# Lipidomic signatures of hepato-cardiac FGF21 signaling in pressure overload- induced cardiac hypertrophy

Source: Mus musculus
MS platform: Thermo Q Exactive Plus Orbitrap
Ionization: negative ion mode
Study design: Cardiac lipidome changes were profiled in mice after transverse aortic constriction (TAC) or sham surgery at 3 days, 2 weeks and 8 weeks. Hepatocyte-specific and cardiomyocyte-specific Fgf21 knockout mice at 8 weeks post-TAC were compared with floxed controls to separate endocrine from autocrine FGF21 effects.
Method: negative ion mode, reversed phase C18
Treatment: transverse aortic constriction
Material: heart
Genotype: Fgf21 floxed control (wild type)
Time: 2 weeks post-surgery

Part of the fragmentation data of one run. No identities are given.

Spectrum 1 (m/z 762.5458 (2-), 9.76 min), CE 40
110.210/32
111.265/28
140.011/87
196.036/37
253.253/39
255.234/103
283.241/50
285.256/41
302.079/35
327.233/239
329.249/500
350.029/37
450.302/59
452.315/102
702.549/40
762.545/1000
1110.139/36

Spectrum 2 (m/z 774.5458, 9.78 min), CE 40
65.990/78
78.957/434
140.011/159
301.216/172
329.249/155
355.265/1000
436.288/99
452.249/82
481.999/79
651.206/94
774.546/556

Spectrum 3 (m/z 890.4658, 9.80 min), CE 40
78.957/1000
99.924/291
115.919/179
141.959/160
152.995/203
179.892/210
196.037/117
196.894/484
222.108/103
283.266/348
433.745/119
546.229/286
577.907/152
890.468/377

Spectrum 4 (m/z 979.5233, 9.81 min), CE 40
89.924/172
90.922/479
90.932/947
91.930/1000
93.945/136
107.925/319
108.933/116
109.941/309
146.923/86
147.920/120
149.936/933
182.041/89
192.928/197
193.926/571
202.213/104
391.867/102
653.007/91

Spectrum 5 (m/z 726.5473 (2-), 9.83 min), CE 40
140.010/47
279.233/1000
280.235/83
305.249/49
306.253/102
307.254/53
464.313/79
726.544/754

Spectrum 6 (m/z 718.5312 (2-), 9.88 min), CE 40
140.010/60
255.233/400
256.237/371
257.240/141
281.249/553
282.252/712
283.255/318
718.532/1000

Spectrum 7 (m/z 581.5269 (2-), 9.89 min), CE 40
112.471/671
114.198/641
116.222/680
124.682/726
141.042/783
211.035/884
250.590/853
590.599/929
1126.806/1000

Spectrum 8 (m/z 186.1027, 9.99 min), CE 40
62.015/23
90.072/21
99.925/27
116.994/54
125.096/29
142.896/27
145.075/43
158.892/23
166.991/39
170.072/153
186.103/1000

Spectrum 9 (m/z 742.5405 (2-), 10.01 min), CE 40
140.010/42
279.233/95
281.248/1000
742.541/506

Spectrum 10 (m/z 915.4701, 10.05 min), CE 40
78.957/1000
152.011/54
155.902/59
196.037/157
270.720/46
270.966/53
283.263/104
284.267/45
539.245/131
555.237/118
570.864/51
583.234/402
603.204/140
823.461/206

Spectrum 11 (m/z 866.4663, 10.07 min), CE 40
78.957/1000
99.924/190
114.948/102
115.919/129
141.959/108
152.995/100
172.178/51
178.883/51
179.891/264
180.899/68
196.894/509
283.264/333
303.231/95
398.264/56
482.084/68
546.228/93
590.367/67
806.425/144
848.460/187
866.469/572

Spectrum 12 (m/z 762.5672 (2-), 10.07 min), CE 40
255.233/1000
329.249/186
464.315/48
702.547/779

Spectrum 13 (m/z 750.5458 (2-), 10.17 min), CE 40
120.845/36
140.011/52
154.869/37
232.370/44
257.228/72
301.217/388
305.249/392
329.248/53
466.329/82
704.644/43
750.545/1000
829.233/46

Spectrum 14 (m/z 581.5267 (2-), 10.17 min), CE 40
86.359/434
151.745/507
171.558/480
296.253/564
297.291/609
311.814/521
535.047/554
535.131/503
535.522/1000
809.875/644
928.047/598

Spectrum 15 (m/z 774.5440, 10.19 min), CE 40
70.081/77
78.958/342
83.898/85
252.160/92
283.243/266
327.233/1000
329.248/184
444.476/91
464.312/185
543.507/100
774.542/560

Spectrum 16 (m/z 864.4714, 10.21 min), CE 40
71.907/89
78.957/1000
96.959/159
97.930/277
113.925/211
139.965/141
152.994/217
177.897/231
194.900/320
283.265/350
327.236/130
368.024/92
776.797/113
804.438/113
804.600/261
846.453/143
864.471/634

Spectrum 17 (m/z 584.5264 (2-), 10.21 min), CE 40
83.409/122
85.857/125
108.827/124
227.692/149
232.737/137
237.223/185
280.265/457
490.499/162
538.520/1000
707.970/128
807.010/145
873.438/142

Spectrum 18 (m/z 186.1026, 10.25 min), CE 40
70.058/43
79.906/33
170.071/206
186.103/1000

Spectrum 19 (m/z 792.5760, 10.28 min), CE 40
78.957/218
140.011/84
196.037/51
255.233/66
283.264/532
303.233/122
309.280/61
329.249/1000
480.310/96

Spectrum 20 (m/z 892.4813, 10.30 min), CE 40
78.958/924
99.924/289
114.947/93
115.919/125
141.959/97
152.995/113
155.042/41
155.055/52
179.891/243
196.894/338
229.197/41
283.238/189
283.266/135
297.280/687
327.233/853
486.379/44
522.356/131
832.441/104
832.587/1000
874.474/138
892.479/455

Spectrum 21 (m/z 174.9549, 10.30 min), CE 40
118.965/549
146.960/1000
154.992/106
174.955/57

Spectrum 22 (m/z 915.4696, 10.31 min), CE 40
78.957/1000
140.010/75
187.892/48
194.022/45
196.038/116
207.974/40
252.958/74
270.966/115
283.265/133
284.268/64
288.975/48
292.943/50
480.309/73
537.228/54
539.244/151
555.241/83
583.235/393
603.203/188
642.319/50
791.781/46
823.462/128
850.093/54

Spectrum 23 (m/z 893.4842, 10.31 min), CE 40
78.957/1000
99.924/198
100.924/70
141.960/87
152.994/106
179.891/173
196.894/303
279.122/66
283.264/196
297.279/342
298.282/131
327.234/411
328.237/191
833.442/147
833.590/702
875.474/104
893.483/555

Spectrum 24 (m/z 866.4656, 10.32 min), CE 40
78.957/1000
98.947/51
99.924/328
114.948/103
115.919/189
116.927/45
141.959/127
152.995/161
178.883/40
179.891/309
180.899/75
196.037/42
196.894/463
283.264/338
303.233/90
546.230/126
564.180/41
806.422/220
848.456/173
866.465/712

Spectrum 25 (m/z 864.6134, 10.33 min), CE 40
69.965/122
78.958/953
81.113/83
97.930/125
164.804/92
177.897/119
194.900/277
228.881/88
283.215/98
283.242/217
283.269/128
309.019/94
327.233/845
342.688/130
476.351/122
494.363/308
512.009/114
588.861/127
804.594/1000

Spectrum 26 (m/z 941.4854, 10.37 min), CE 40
78.957/1000
109.064/59
122.000/77
140.011/66
196.037/101
252.955/64
260.287/55
270.967/121
283.263/58
363.418/47
369.692/60
480.309/76
490.682/65
539.244/178
555.237/103
583.229/405
609.349/56
629.220/168
849.478/232
931.902/62

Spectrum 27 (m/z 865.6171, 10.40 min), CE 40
65.898/63
78.958/385
110.932/63
284.245/101
327.234/501
328.237/258
467.979/69
494.364/88
805.597/1000

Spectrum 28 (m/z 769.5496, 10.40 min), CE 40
78.957/340
232.747/189
283.264/264
284.267/526
285.272/215
303.234/624
304.236/1000
305.239/708
306.244/220
464.409/170
769.550/641

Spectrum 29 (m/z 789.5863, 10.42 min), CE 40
78.957/898
108.130/42
152.995/77
168.042/205
221.768/46
227.190/46
255.234/68
281.249/851
282.252/650
283.263/63
464.311/50
702.523/98
729.573/1000

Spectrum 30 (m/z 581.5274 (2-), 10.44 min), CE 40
102.894/590
111.905/649
131.103/503
169.805/552
403.260/631
462.504/714
479.381/653
535.523/1000
623.360/681
949.176/800

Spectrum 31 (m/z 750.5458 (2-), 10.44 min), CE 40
121.045/43
140.010/74
158.197/44
201.325/48
303.232/91
305.248/161
331.265/815
436.284/56
517.287/53
694.150/44
719.435/46
750.545/1000
785.851/58

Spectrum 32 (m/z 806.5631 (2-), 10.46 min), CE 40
140.010/79
148.162/42
196.037/50
221.587/36
255.233/47
256.237/47
279.133/46
281.248/106
284.246/78
297.280/190
298.284/325
299.287/92
304.423/36
327.233/200
328.236/288
329.241/89
346.177/46
495.328/51
701.003/38
746.560/209
806.563/1000
1305.433/43
1504.169/43

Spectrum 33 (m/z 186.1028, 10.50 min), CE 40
70.992/18
79.924/19
97.930/25
99.924/31
113.925/21
115.919/46
116.994/36
145.076/31
158.892/41
166.991/24
170.072/199
186.103/1000

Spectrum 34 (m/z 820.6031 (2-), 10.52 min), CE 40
168.042/48
224.069/49
255.233/85
256.237/76
269.248/113
270.251/86
281.248/292
282.252/293
283.264/356
285.257/72
295.263/105
296.266/124
297.271/64
327.233/164
329.249/411
508.340/42
510.357/40
759.579/62
760.580/1000

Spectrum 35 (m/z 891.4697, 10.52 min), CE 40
62.962/47
78.957/1000
140.011/86
155.902/56
163.051/49
180.898/55
187.893/55
194.022/87
196.037/154
252.955/50
252.990/51
270.966/67
288.978/53
476.784/62
537.228/55
539.243/111
555.238/51
579.204/195
583.233/372
631.642/53
799.464/183

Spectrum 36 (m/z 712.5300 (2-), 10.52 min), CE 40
279.233/1000
450.299/61
712.531/515

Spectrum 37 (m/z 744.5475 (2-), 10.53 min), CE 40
140.011/68
196.037/29
279.233/575
280.236/698
281.239/305
283.264/244
284.268/259
285.270/110
744.548/1000

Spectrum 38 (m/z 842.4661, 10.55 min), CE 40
65.007/67
66.039/68
78.957/1000
99.924/255
114.948/61
141.959/92
152.995/154
168.043/73
179.891/157
196.894/320
198.781/57
236.929/83
279.233/183
283.264/248
561.383/85
688.173/69
693.047/75
782.424/85
782.630/101
797.502/70
842.462/630

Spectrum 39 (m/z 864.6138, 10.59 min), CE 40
78.958/505
126.164/154
219.253/160
237.045/187
327.233/612
334.969/170
804.597/1000

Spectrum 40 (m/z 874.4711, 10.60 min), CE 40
61.987/43
78.957/1000
99.924/286
115.919/185
141.959/58
146.986/43
179.891/318
180.900/49
196.894/454
267.271/159
295.210/44
403.261/85
530.234/276
605.761/51
705.904/44
814.433/212
856.463/121
874.472/520
